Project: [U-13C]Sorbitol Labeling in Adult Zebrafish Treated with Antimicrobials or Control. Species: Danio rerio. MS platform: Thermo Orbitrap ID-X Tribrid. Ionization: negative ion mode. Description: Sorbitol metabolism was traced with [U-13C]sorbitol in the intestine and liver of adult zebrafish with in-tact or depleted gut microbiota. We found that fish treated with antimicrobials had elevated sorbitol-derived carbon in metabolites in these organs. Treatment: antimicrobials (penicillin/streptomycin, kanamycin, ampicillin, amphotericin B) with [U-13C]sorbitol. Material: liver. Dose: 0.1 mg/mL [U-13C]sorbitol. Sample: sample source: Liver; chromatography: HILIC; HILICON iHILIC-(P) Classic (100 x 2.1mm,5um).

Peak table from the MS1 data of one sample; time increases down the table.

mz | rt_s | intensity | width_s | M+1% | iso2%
789.527 | 126 | 3.7e3 | 14 | - | -
262.075 | 126 | 2.7e3 | 6 | - | -
137.940 | 126 | 2.6e3 | 18 | - | -
375.179 | 126 | 2.4e3 | 16 | - | -
120.038 | 126 | 4.9e4 | 5 | - | -
121.031 | 126 | 1.6e4 | 7 | - | -
102.056 | 126 | 8.0e3 | 21 | - | -
241.217 | 126 | 7.4e3 | 20 | - | -
232.980 | 126 | 6.0e3 | 5 | - | -
172.106 | 126 | 5.2e3 | 8 | - | -
221.154 | 126 | 4.9e3 | 11 | - | -
239.092 | 126 | 3.9e3 | 17 | - | -
80.975 | 126 | 3.5e3 | 14 | - | -
444.090 | 126 | 3.2e3 | 15 | - | -
114.056 | 126 | 3.0e3 | 5 | - | -
123.021 | 126 | 2.8e3 | 3 | - | -
259.118 | 126 | 2.6e3 | 6 | - | -
243.123 | 126 | 2.5e3 | 4 | - | -
531.276 | 127 | 2.0e4 | 4 | - | -
117.020 | 127 | 8.6e3 | 9 | - | -
129.092 | 127 | 8.5e3 | 21 | - | -
441.224 | 127 | 7.8e3 | 20 | - | -
766.539 | 127 | 6.7e3 | 12 | 69 | -
78.919 | 127 | 4.4e3 | 13 | - | -
786.508 | 127 | 4.3e3 | 12 | - | -
185.010 | 127 | 3.8e3 | 7 | - | -
99.009 | 127 | 3.6e3 | 5 | - | -
99.926 | 127 | 3.5e3 | 11 | - | -
264.091 | 127 | 3.2e3 | 6 | - | -
113.061 | 127 | 3.1e3 | 5 | - | -
177.040 | 127 | 2.5e3 | 14 | - | -
762.508 | 127 | 4.5e4 | 12 | - | -
389.291 | 127 | 2.5e4 | 21 | - | -
738.508 | 127 | 7.9e3 | 10 | - | -
792.550 | 127 | 5.3e3 | 4 | - | -
531.256 | 127 | 3.9e3 | 6 | - | -
329.152 | 127 | 3.9e3 | 26 | - | -
187.061 | 127 | 3.4e3 | 7 | - | -
722.513 | 127 | 3.3e3 | 5 | - | -
285.134 | 127 | 3.3e3 | 12 | - | -
171.102 | 128 | 5.3e4 | 17 | - | -
294.179 | 128 | 1.8e4 | 25 | - | -
746.513 | 128 | 1.2e4 | 12 | 43 | -
211.061 | 128 | 1.0e4 | 9 | - | -
253.217 | 128 | 4.4e3 | 23 | - | -
152.046 | 128 | 3.3e3 | 10 | - | -
160.077 | 128 | 3.2e3 | 15 | - | -
115.051 | 128 | 2.6e3 | 3 | - | -
256.236 | 128 | 2.0e4 | 23 | - | -
131.035 | 128 | 1.7e4 | 21 | - | -
109.041 | 128 | 5.5e3 | 11 | - | -
217.108 | 128 | 3.8e3 | 3 | - | -
152.043 | 128 | 2.7e3 | 14 | - | -
763.511 | 129 | 2.2e4 | 11 | 65 | 28
118.927 | 129 | 4.1e3 | 4 | - | -
255.087 | 129 | 3.9e3 | 13 | - | -
267.090 | 129 | 3.3e3 | 4 | - | -
126.905 | 129 | 3.1e3 | 16 | - | -
122.024 | 129 | 3.0e3 | 11 | - | -
208.074 | 129 | 2.9e3 | 6 | - | -
193.086 | 129 | 2.8e3 | 6 | - | -
297.153 | 129 | 2.3e4 | 19 | - | -
121.031 | 129 | 1.6e4 | 4 | - | -
742.539 | 129 | 1.4e4 | 10 | 45 | -
736.492 | 129 | 1.0e4 | 11 | - | -
167.071 | 129 | 5.6e3 | 14 | - | -
123.980 | 129 | 3.4e3 | 10 | - | -
125.035 | 129 | 2.6e3 | 14 | - | -
201.027 | 130 | 5.7e3 | 6 | - | -
116.035 | 130 | 5.4e3 | 21 | - | -
740.524 | 130 | 5.1e3 | 7 | 42 | -
215.092 | 130 | 4.0e3 | 16 | - | -
396.348 | 130 | 1.0e4 | 18 | - | -
150.056 | 130 | 2.7e3 | 16 | - | -
351.221 | 131 | 1.3e4 | 19 | - | -
191.107 | 131 | 6.3e3 | 29 | - | -
236.105 | 131 | 4.6e3 | 14 | - | -
739.511 | 131 | 3.6e3 | 11 | - | -
269.248 | 131 | 3.5e3 | 22 | - | -
133.066 | 131 | 2.7e3 | 14 | - | -
714.508 | 131 | 1.3e4 | 10 | 46 | 23
379.252 | 131 | 8.0e3 | 19 | - | -
173.424 | 131 | 5.2e3 | 4 | - | -
154.997 | 131 | 4.3e3 | 4 | - | -
68.996 | 132 | 4.0e4 | 3 | - | -
87.004 | 132 | 3.8e3 | 5 | - | -
527.305 | 132 | 3.3e3 | 8 | - | -
179.046 | 132 | 2.8e4 | 10 | - | -
180.034 | 132 | 6.8e3 | 4 | - | -
143.021 | 132 | 4.7e3 | 7 | - | -
111.020 | 132 | 4.1e3 | 8 | - | -
115.921 | 132 | 3.0e3 | 4 | - | -
228.205 | 132 | 2.7e3 | 3 | - | -
116.972 | 132 | 2.6e3 | 4 | - | -
871.691 | 133 | 2.8e3 | 8 | - | -
119.037 | 133 | 3.4e4 | 7 | - | -
141.020 | 133 | 2.1e4 | 6 | - | -
141.020 | 133 | 1.2e4 | 6 | - | -
116.931 | 133 | 1.1e4 | 7 | - | -
418.326 | 133 | 8.2e3 | 21 | - | -
390.294 | 133 | 7.0e3 | 21 | - | -
172.991 | 133 | 3.9e3 | 12 | - | -
227.094 | 133 | 2.5e3 | 9 | - | -
99.020 | 134 | 3.9e3 | 4 | - | -
185.045 | 134 | 3.0e3 | 5 | - | -
327.180 | 134 | 2.9e3 | 19 | - | -
309.174 | 134 | 2.8e3 | 5 | - | -
253.075 | 134 | 2.7e3 | 6 | - | -
277.181 | 134 | 2.6e3 | 17 | - | -
151.043 | 134 | 6.7e4 | 16 | - | -
249.099 | 134 | 2.8e3 | 3 | - | -
193.087 | 134 | 2.7e3 | 3 | - | -
193.083 | 135 | 1.4e4 | 4 | - | -
269.041 | 135 | 6.4e3 | 6 | - | -
141.021 | 135 | 5.4e3 | 5 | - | -
155.007 | 135 | 5.1e3 | 9 | - | -
130.051 | 135 | 3.6e3 | 19 | - | -
529.321 | 135 | 2.6e3 | 5 | - | -
339.200 | 135 | 1.9e4 | 20 | - | -
799.597 | 135 | 1.6e4 | 3 | 50 | -
239.140 | 135 | 4.9e3 | 11 | - | -
761.582 | 136 | 5.6e4 | 2 | 45 | -
325.184 | 136 | 5.0e4 | 20 | - | -
308.026 | 136 | 4.2e3 | 2 | - | -
203.092 | 136 | 3.4e3 | 7 | - | -
242.176 | 136 | 6.5e4 | 1 | - | -
517.312 | 136 | 2.7e4 | 2 | - | -
243.009 | 136 | 1.7e4 | 19 | - | -
145.050 | 137 | 3.8e4 | 3 | - | -
73.029 | 138 | 6.4e4 | 2 | - | -
105.970 | 138 | 4.7e4 | 2 | - | -
100.934 | 138 | 4.6e4 | 3 | - | -
205.035 | 139 | 5.2e4 | 4 | - | -
228.033 | 139 | 5.8e4 | 3 | - | -
613.303 | 139 | 3.9e4 | 2 | - | -
268.031 | 139 | 2.5e4 | 2 | - | -
250.093 | 139 | 2.5e4 | 2 | - | -
261.007 | 139 | 2.3e4 | 3 | - | -
476.278 | 139 | 1.6e4 | 2 | - | -
301.104 | 139 | 1.6e4 | 2 | - | -
356.171 | 139 | 1.4e4 | 3 | - | -
173.093 | 139 | 1.3e4 | 1 | - | -
146.025 | 139 | 1.2e4 | 9 | - | -
163.076 | 139 | 1.2e4 | 2 | - | -
283.109 | 139 | 1.2e4 | 1 | - | -
135.045 | 140 | 1.9e4 | 3 | - | -
243.009 | 140 | 1.2e4 | 8 | - | -
166.051 | 140 | 1.1e4 | 3 | - | -
296.082 | 140 | 1.1e4 | 1 | - | -
241.012 | 140 | 7.6e3 | 1 | - | -
199.097 | 140 | 5.8e3 | 2 | - | -
239.119 | 140 | 5.6e3 | 2 | - | -
212.834 | 140 | 5.6e3 | 2 | - | -
479.296 | 140 | 5.3e3 | 1 | - | -
238.108 | 140 | 4.5e3 | 2 | - | -
201.113 | 140 | 9.0e3 | 2 | - | -
134.866 | 140 | 6.0e3 | 6 | - | -
227.201 | 140 | 5.0e3 | 2 | - | -
325.129 | 140 | 4.7e3 | 2 | - | -
352.213 | 140 | 3.8e3 | 5 | - | -
444.199 | 140 | 3.2e3 | 7 | - | -
418.326 | 140 | 3.1e3 | 5 | - | -
181.087 | 140 | 3.0e3 | 2 | - | -
173.082 | 141 | 5.3e4 | 4 | 5 | -
143.108 | 141 | 8.5e3 | 98 | - | -
127.015 | 141 | 6.5e3 | 116 | - | -
137.035 | 141 | 2.9e3 | 7 | - | -
165.055 | 141 | 2.7e3 | 5 | - | -
120.038 | 141 | 4.3e4 | 7 | - | -
149.024 | 141 | 6.1e3 | 4 | - | -
161.045 | 141 | 3.3e3 | 9 | - | -
157.123 | 142 | 5.8e4 | 135 | - | -
115.076 | 142 | 4.3e3 | 44 | - | -
87.020 | 142 | 3.8e3 | 4 | - | -
85.030 | 142 | 5.1e4 | 2 | - | -
141.019 | 142 | 1.1e4 | 6 | - | -
186.085 | 142 | 5.0e3 | 5 | - | -
127.001 | 142 | 4.5e3 | 7 | - | -
205.036 | 142 | 4.4e3 | 2 | - | -
96.970 | 142 | 2.7e3 | 10 | - | -
159.103 | 143 | 2.4e4 | 6 | 10 | -
180.033 | 143 | 2.1e4 | 4 | - | -
147.066 | 143 | 1.1e4 | 6 | - | -
192.087 | 143 | 2.8e3 | 4 | - | -
141.020 | 143 | 1.4e4 | 5 | - | -
115.040 | 143 | 1.2e4 | 4 | - | -
151.043 | 143 | 5.8e3 | 4 | - | -
155.005 | 143 | 4.8e3 | 5 | - | -
200.129 | 144 | 3.3e3 | 6 | - | -
145.051 | 144 | 3.5e4 | 6 | 6 | -
514.303 | 144 | 6.5e3 | 4 | - | -
147.030 | 144 | 3.7e3 | 8 | - | -
339.065 | 144 | 3.5e3 | 5 | - | -
532.314 | 144 | 3.0e3 | 3 | - | -
117.020 | 144 | 2.6e3 | 9 | - | -
180.033 | 145 | 8.4e3 | 4 | 12 | -
127.040 | 145 | 3.7e3 | 14 | - | -
596.287 | 146 | 3.0e3 | 5 | - | -
159.067 | 146 | 2.6e3 | 5 | - | -
172.097 | 147 | 2.6e3 | 8 | - | -
